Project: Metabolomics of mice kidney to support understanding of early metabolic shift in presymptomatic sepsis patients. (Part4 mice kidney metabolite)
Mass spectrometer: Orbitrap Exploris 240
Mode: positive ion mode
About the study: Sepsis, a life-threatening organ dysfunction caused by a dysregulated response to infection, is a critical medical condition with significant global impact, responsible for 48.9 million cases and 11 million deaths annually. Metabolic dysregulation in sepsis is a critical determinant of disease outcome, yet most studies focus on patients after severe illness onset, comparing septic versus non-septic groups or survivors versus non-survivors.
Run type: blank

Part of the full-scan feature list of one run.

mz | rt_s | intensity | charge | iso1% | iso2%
253.142 | 670 | 7.2e4 | - | - | -
225.185 | 670 | 7.2e4 | - | - | -
306.300 | 670 | 7.0e4 | - | - | -
624.237 | 670 | 7.0e4 | - | - | -
631.393 | 670 | 6.7e4 | - | - | -
292.285 | 671 | 3.9e5 | - | - | -
297.241 | 671 | 1.8e5 | - | - | -
407.337 | 671 | 1.5e5 | - | - | -
668.347 | 671 | 9.0e4 | - | - | -
269.211 | 671 | 8.8e4 | - | - | -
587.868 | 671 | 6.9e4 | - | - | -
446.802 | 671 | 6.3e4 | - | - | -
153.127 | 671 | 6.3e4 | - | - | -
659.288 | 672 | 3.2e5 | - | - | -
512.316 | 672 | 1.3e5 | - | - | -
701.409 | 672 | 1.3e5 | - | - | -
585.441 | 672 | 9.9e4 | - | - | -
193.143 | 672 | 7.9e4 | - | - | -
258.215 | 672 | 6.3e4 | - | - | -
776.474 | 672 | 4.6e5 | 1 | 57 | 18
637.305 | 672 | 3.1e5 | 1 | 32 | -
675.262 | 672 | 1.5e5 | - | - | -
492.364 | 672 | 8.9e4 | - | - | -
415.211 | 672 | 7.2e4 | - | - | -
361.222 | 672 | 6.2e4 | - | - | -
513.322 | 673 | 1.1e5 | - | - | -
197.154 | 673 | 7.7e4 | - | - | -
423.276 | 673 | 7.6e4 | - | - | -
193.970 | 673 | 7.2e4 | - | - | -
521.773 | 673 | 1.2e5 | - | - | -
331.889 | 673 | 7.4e4 | - | - | -
183.138 | 673 | 7.3e4 | - | - | -
213.160 | 673 | 6.4e4 | - | - | -
389.306 | 674 | 1.2e5 | - | - | -
411.319 | 674 | 9.4e4 | - | - | -
469.329 | 674 | 8.4e4 | - | - | -
85.101 | 674 | 8.3e4 | - | - | -
267.231 | 674 | 8.2e4 | - | - | -
337.272 | 674 | 7.8e4 | - | - | -
541.414 | 674 | 7.4e4 | - | - | -
